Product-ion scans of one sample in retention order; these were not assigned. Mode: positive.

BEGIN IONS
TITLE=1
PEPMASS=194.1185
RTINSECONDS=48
135.0464 999
190.0442 675
END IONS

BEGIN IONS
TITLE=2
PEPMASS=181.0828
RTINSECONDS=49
159.9696 999
181.0858 831
96.9730 166
139.9637 151
97.9658 149
114.9838 146
108.9606 140
175.9810 110
141.8723 105
157.9793 105
141.9638 101
148.9745 99
159.9141 97
123.0409 93
163.9342 84
113.9713 82
88.9515 80
142.1797 69
157.9476 67
142.9362 65
116.8708 30
140.9584 30
END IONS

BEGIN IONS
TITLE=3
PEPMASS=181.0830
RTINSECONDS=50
159.9715 999
181.0837 616
123.0427 179
97.9730 133
131.9764 105
139.9588 98
158.9680 98
113.9609 89
90.9445 87
141.9619 82
100.9331 73
148.9800 67
157.9745 64
164.0689 41
133.9456 39
END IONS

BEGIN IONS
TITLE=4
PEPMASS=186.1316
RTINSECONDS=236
163.1142 999
186.1331 974
145.1047 204
181.1261 175
127.0977 137
169.0815 121
163.0907 117
169.1045 75
126.9733 73
93.0410 64
164.1024 57
141.0920 56
75.0079 52
146.9651 48
181.9433 48
164.1230 47
182.1166 46
END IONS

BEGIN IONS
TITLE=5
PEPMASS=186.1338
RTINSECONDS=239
163.1165 999
186.1348 866
181.1248 195
164.1216 169
97.0715 95
141.0246 95
181.9530 80
135.0851 77
127.0970 74
125.0734 71
121.0570 64
146.0426 64
146.9645 64
179.9773 64
183.0322 62
89.0429 59
125.0943 53
164.9722 51
164.0554 43
145.1008 40
145.0836 37
139.0720 34
END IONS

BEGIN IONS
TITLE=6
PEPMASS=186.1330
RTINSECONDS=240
163.1149 999
186.1336 787
164.1140 283
181.1243 282
127.0923 219
145.1025 140
99.0423 106
93.0396 92
129.0562 91
168.1484 88
126.0805 80
103.0610 75
128.9581 75
146.1095 75
146.9604 72
131.9742 70
121.0970 66
99.9744 61
75.0262 58
132.9655 58
176.0034 52
162.9696 49
181.9482 49
182.1338 48
END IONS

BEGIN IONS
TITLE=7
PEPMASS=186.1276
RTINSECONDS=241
163.1154 999
181.1250 200
145.1017 187
163.0873 130
170.1142 90
163.9654 77
169.0956 72
168.9688 71
127.0746 67
176.1393 65
150.9594 64
167.1089 64
181.9500 61
139.0294 57
168.1104 55
146.9584 40
END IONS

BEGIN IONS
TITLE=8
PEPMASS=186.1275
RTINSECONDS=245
163.1144 999
186.1270 759
181.1262 418
145.1058 237
127.0932 205
163.0825 102
164.1166 86
75.0246 71
144.9939 68
146.1013 68
99.0618 66
161.9433 65
139.1191 57
146.9622 57
97.0435 56
111.1129 55
128.1011 54
182.1252 54
169.0923 53
141.0872 48
181.9274 48
167.1021 47
161.9677 46
145.0791 45
162.0099 43
179.9857 34
181.9556 34
167.1428 32
END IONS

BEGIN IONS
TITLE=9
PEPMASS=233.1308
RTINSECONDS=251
233.1319 999
91.0576 289
192.0874 90
215.0984 90
204.0931 88
205.0754 65
178.0853 61
191.0812 56
216.0018 39
END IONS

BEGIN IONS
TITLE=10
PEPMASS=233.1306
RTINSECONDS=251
233.1316 999
191.0849 120
218.1120 117
205.1035 57
91.0511 50
177.1154 40
113.0583 39
153.0574 38
226.9939 37
155.0896 34
219.1088 34
105.0721 32
106.0638 24
215.0228 11
227.2255 9
END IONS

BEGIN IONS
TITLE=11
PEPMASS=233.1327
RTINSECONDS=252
233.1319 999
91.0544 367
218.1024 101
165.0723 89
205.0997 72
204.0896 64
155.0514 56
155.0834 56
173.0875 54
101.0585 51
186.1843 49
147.9493 45
117.0669 42
113.9648 35
179.0478 32
192.0851 31
203.0589 28
187.0584 26
END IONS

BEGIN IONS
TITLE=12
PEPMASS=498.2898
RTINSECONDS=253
498.2850 999
480.2823 442
309.2632 331
337.2458 233
355.2637 193
481.2822 175
213.1609 113
215.1879 106
159.1142 100
480.2378 96
199.1530 91
338.1186 91
495.2124 91
181.0819 88
310.2546 88
156.9520 87
271.1489 85
355.2376 83
265.1519 82
227.1497 80
201.1630 69
239.1822 69
272.1776 69
243.1707 67
227.1725 65
356.2542 64
183.1101 62
153.0866 60
215.1417 54
227.1333 54
456.1372 54
287.0534 51
455.0341 47
303.0457 46
482.3093 46
489.9025 41
END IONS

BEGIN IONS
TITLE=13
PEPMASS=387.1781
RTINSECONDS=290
105.0697 999
106.0754 188
387.1818 139
121.0652 123
93.0667 67
341.8694 66
197.0877 65
181.0830 62
329.1947 62
164.9305 61
95.0504 59
97.0978 56
129.0562 56
267.1238 51
170.0716 50
203.0629 44
219.0537 40
287.0016 40
190.0905 39
341.0735 39
267.1579 36
274.1566 36
END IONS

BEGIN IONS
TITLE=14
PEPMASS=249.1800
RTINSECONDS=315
249.1826 999
190.1168 123
207.0063 103
191.1067 98
232.1547 81
166.9637 77
199.9613 76
127.0826 74
203.1030 68
225.0270 40
END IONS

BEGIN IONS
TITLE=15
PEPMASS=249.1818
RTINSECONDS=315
249.1817 999
101.0611 110
174.9156 87
247.0912 82
133.9529 80
209.0299 76
171.0916 67
159.1139 59
207.0521 44
190.1168 39
189.0350 32
162.8840 23
END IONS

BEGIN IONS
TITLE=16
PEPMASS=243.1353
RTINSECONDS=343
243.1339 999
183.9919 60
197.1100 52
169.0814 47
209.1729 46
181.0670 42
227.1246 41
END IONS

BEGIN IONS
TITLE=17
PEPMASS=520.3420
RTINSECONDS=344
520.3383 999
184.0719 404
104.1071 137
185.0837 36
251.1951 28
244.1454 27
502.3249 26
258.1129 24
338.2830 23
301.0621 21
499.0651 21
166.0716 21
326.9992 20
335.0359 20
402.2617 19
437.2816 19
301.1330 18
460.0186 18
311.0225 18
163.0164 16
371.1552 15
435.9577 14
430.9374 12
END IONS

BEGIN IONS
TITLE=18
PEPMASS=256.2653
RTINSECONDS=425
256.2625 999
102.0914 84
114.9217 61
197.1150 54
238.0730 51
85.1020 50
215.1646 48
123.1036 44
219.2110 44
139.0693 42
200.1994 41
97.0775 34
END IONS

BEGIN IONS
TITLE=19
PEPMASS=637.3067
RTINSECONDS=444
637.3042 999
581.2469 458
337.0227 330
525.1818 153
582.2481 145
393.0887 112
394.0982 61
469.1069 58
260.9999 52
338.0349 42
583.2411 37
239.0472 33
177.1071 32
340.0305 30
227.0519 27
411.0929 25
231.0772 23
581.1432 22
305.1195 20
339.0305 20
133.0932 19
272.1343 19
495.3170 19
304.2653 18
337.2091 18
288.9923 17
431.1430 17
503.2196 16
252.9575 16
261.1662 16
525.1025 16
526.1800 16
583.1815 16
635.0258 15
413.0499 15
241.0572 15
END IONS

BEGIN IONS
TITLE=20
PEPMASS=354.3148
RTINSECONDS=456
331.2998 999
332.3053 360
313.2894 142
349.3188 87
333.3046 70
147.0835 55
237.1056 51
139.0797 49
265.2394 48
77.0048 46
267.9445 45
331.2418 42
327.1426 41
313.2626 37
258.8575 36
314.2880 36
126.0437 34
181.0763 34
296.2773 31
END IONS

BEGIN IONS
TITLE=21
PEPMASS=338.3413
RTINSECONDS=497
338.3381 999
321.3143 98
100.0761 60
170.1502 60
282.2792 58
237.2233 53
97.0912 46
280.0944 44
320.3303 41
322.3206 41
109.1044 40
275.1996 39
141.1276 39
303.3100 39
185.1830 36
245.0690 32
268.2628 32
139.1478 31
336.3286 31
207.2143 30
213.0508 30
107.0851 28
277.1464 27
167.1454 26
156.1376 13
302.8017 12
END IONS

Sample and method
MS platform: maXis
Study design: Mice with atopic dermatitis model samples grouped G1 to G4 were analysed by LC-MS, alongside cultures of Staphylococcus aureus SA113 extracted with different solvents. Blanks and a standard mix were run for quality control.
Run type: blank
Title: Staphylococcus aureus SA113 - Mice atopic dermatitis experiments
Repository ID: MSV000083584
